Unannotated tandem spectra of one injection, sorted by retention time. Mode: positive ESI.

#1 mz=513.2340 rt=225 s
{102.090;14% 120.080;100% 145.027;6% 177.054;24% 217.095;7% 223.976;7% 262.125;19% 297.119;10% 316.039;37% 317.040;11% 323.092;49% 324.076;12% 340.111;7% 351.174;9% 373.105;7% 420.881;7% 423.034;6% 510.198;9%}

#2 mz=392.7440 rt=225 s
{230.130;17% 237.105;27% 256.121;12% 329.175;12% 331.160;13% 333.155;10% 333.171;19% 334.166;20% 351.175;100% 353.179;30% 355.113;25% 355.165;13% 357.926;9% 374.190;12% 376.209;16% 377.153;10% 377.194;24% 378.213;10%}

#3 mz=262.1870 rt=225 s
{91.053;8% 103.056;15% 120.082;100% 161.059;10% 173.098;7% 199.115;9% 202.056;9% 204.950;19% 220.986;7% 221.076;10% 222.023;8% 222.080;7% 223.054;13% 225.024;9% 225.071;12% 234.146;9% 246.189;8% 262.185;23%}

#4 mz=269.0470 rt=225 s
{173.099;26% 183.119;23% 209.070;21% 213.074;55% 213.096;24% 227.031;23% 227.051;28% 227.089;23% 228.089;20% 231.031;21% 233.076;20% 240.159;18% 251.049;20% 251.085;45% 251.107;30% 253.101;72% 254.098;100% 255.105;37%}

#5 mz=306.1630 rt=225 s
{136.063;21% 142.123;20% 163.115;22% 227.037;40% 227.048;23% 237.107;33% 244.227;100% 246.135;27% 264.089;23% 267.081;28% 267.118;36% 268.115;31% 269.093;40% 269.106;21% 269.189;19% 276.126;21% 287.197;24% 288.199;46%}

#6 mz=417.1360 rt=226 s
{107.048;8% 167.070;55% 173.061;13% 181.049;19% 185.061;14% 205.084;19% 218.055;10% 218.068;8% 233.081;100% 234.087;11% 263.092;14% 337.185;8% 367.117;17% 375.077;8% 384.121;14% 387.139;23% 399.131;12% 399.152;10%}

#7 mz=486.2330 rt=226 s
{102.092;9% 103.057;7% 120.083;100% 127.039;10% 135.047;5% 145.031;12% 163.039;50% 164.041;8% 197.124;9% 262.117;22% 323.097;14% 324.087;6% 340.105;4% 369.056;6% 405.057;6% 447.124;6% 454.180;5% 467.268;7%}

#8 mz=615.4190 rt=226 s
{85.068;4% 100.079;4% 102.091;3% 115.037;5% 159.066;16% 170.161;5% 200.165;6% 216.123;100% 217.115;4% 217.129;6% 242.131;3% 298.199;6% 314.190;4% 351.178;3% 401.263;17% 402.266;7% 442.226;4% 601.287;5%}

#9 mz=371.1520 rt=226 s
{146.062;9% 187.113;12% 227.096;13% 273.073;10% 309.138;9% 312.099;11% 315.150;12% 329.083;14% 329.110;9% 329.128;11% 330.118;11% 331.110;10% 331.151;17% 333.076;8% 333.161;100% 352.179;14% 353.178;21% 356.143;41%}

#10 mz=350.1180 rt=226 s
{120.083;15% 157.079;15% 188.032;60% 189.098;30% 241.095;23% 241.107;25% 253.103;15% 263.123;21% 281.134;61% 282.107;15% 304.139;26% 315.152;30% 316.159;16% 332.139;74% 333.138;16% 333.164;100% 334.166;26% 335.170;20%}

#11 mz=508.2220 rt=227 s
{123.077;12% 282.148;16% 296.165;36% 330.061;6% 333.159;7% 334.192;7% 342.169;76% 343.171;7% 344.177;6% 365.106;6% 365.124;7% 412.258;6% 449.088;6% 477.216;7% 491.215;6% 492.176;9% 492.236;8% 508.216;100%}

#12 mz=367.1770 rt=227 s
{147.047;59% 197.050;20% 262.134;25% 279.189;21% 309.118;30% 322.023;21% 327.078;49% 327.105;21% 328.111;28% 329.110;20% 333.163;33% 349.067;72% 349.159;32% 349.202;63% 350.181;23% 350.215;38% 351.177;100% 352.082;23%}

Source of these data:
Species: Lecanicillium psalliotae
Instrument: Xevo TQ MS
Sample: medium: white rice; strain: H35
Study: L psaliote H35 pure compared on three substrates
